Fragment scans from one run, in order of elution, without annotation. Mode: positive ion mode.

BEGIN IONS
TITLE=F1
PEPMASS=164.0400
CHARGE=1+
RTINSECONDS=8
56.965 7
84.960 100
98.987 12
100.076 6
102.970 23
105.033 12
116.966 11
116.997 27
120.981 13
135.008 47
139.982 23
141.025 81
144.992 7
164.041 32
END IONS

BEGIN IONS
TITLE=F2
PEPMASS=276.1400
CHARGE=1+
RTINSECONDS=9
57.070 5
61.040 11
100.112 100
163.827 5
170.013 5
184.053 9
188.001 7
230.882 5
276.136 20
END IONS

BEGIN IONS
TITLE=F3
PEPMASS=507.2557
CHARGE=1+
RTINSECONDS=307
61.040 8
81.070 12
95.085 12
97.102 7
109.101 14
123.117 9
149.132 6
164.119 6
267.232 10
277.216 6
331.224 10
331.262 8
449.253 8
507.255 100
END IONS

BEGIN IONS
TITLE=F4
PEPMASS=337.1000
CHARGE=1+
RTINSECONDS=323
57.993 3
79.054 3
81.070 11
95.086 4
123.116 7
337.104 100
END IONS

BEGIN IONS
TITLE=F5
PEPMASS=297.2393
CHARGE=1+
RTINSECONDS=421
193.878 6
228.889 14
232.928 11
297.239 100
END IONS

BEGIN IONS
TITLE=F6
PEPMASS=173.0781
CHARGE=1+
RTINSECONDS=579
59.061 6
86.097 6
129.121 5
173.079 100
END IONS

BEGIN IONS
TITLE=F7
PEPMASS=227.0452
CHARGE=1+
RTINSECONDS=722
84.960 48
98.986 12
101.986 6
102.970 11
116.997 15
117.980 10
119.997 5
135.008 16
144.992 25
161.969 12
162.007 10
163.003 100
163.965 5
181.013 14
END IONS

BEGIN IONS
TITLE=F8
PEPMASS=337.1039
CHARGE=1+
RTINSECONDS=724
116.975 6
132.969 18
150.980 9
160.964 27
177.979 3
178.975 32
243.875 8
268.871 19
286.880 7
290.877 2
308.807 6
314.817 3
326.818 6
337.104 100
END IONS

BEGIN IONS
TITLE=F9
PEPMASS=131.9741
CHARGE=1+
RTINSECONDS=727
56.965 15
61.040 12
68.008 26
72.937 23
77.013 68
86.018 11
87.004 22
88.004 100
89.002 46
97.009 36
98.007 16
113.964 26
115.964 22
131.974 12
END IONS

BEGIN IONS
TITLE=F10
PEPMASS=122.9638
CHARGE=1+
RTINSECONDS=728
56.965 30
61.040 3
70.013 14
79.018 100
88.023 54
END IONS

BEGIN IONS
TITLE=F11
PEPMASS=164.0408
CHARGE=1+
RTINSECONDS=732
61.040 10
72.937 16
84.960 46
102.970 12
113.964 44
116.997 11
118.967 15
119.975 11
131.974 24
132.969 12
135.008 16
139.982 10
141.025 100
164.041 38
END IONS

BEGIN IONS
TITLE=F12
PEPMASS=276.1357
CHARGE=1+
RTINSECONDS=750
61.040 12
100.112 66
187.999 13
189.962 5
197.252 6
197.891 48
206.010 23
208.883 6
215.901 46
234.005 15
235.870 8
253.881 100
276.135 9
END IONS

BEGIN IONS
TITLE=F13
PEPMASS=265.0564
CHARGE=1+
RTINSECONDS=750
84.960 16
90.948 6
98.987 6
102.970 5
116.997 8
130.050 4
135.008 6
144.992 32
163.003 100
177.967 27
181.013 12
195.977 9
205.024 12
210.005 12
END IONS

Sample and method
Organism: Homo sapiens
Mass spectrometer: Q Exactive
Study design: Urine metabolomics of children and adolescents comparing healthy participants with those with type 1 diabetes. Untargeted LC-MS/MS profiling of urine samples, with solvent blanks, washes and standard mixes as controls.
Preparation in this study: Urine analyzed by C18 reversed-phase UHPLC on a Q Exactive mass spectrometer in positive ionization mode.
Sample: clinical group: healthy; material: urine; method: C18 RP-UHPLC positive mode, Q Exactive
Dataset: SEED Grants - - Urine
